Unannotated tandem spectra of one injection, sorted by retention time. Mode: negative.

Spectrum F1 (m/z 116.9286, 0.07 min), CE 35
STRONG:
99.9256,116.9283

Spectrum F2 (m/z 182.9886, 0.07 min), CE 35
STRONG:
68.9955,112.9853

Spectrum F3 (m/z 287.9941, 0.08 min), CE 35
STRONG:
59.0136
MEDIUM:
60.0169

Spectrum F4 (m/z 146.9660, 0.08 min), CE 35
STRONG:
61.9881

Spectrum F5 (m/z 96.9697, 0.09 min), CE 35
STRONG:
78.9588
MEDIUM:
96.9694

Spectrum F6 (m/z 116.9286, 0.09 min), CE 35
STRONG:
100.9256
WEAK:
59.0136

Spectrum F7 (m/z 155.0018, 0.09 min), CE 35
STRONG:
59.0136

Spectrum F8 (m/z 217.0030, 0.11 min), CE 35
STRONG:
59.0136,116.9282
MEDIUM:
61.9881
WEAK:
174.9919

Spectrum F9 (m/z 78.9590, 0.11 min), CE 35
STRONG:
78.9588
WEAK:
43.1477,47.7692,50.7275,53.9444,59.1531,62.9638,63.9621,67.4907,77.2811

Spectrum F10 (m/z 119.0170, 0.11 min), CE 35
STRONG:
59.0136

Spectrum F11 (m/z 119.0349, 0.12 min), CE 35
STRONG:
59.0136

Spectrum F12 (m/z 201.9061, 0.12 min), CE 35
STRONG:
59.0136,61.9881,99.9255,116.9282
MEDIUM:
141.9361

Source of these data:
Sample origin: Homo sapiens
Instrument: Thermo Orbitrap Fusion Lumos Tribrid
Preparation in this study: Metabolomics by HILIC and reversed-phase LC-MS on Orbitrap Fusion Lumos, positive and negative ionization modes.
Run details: material: CAR-T cells; treatment: untreated control; health: leukemia, short-term responder to CD19 CAR T therapy; method: HILIC negative mode
Data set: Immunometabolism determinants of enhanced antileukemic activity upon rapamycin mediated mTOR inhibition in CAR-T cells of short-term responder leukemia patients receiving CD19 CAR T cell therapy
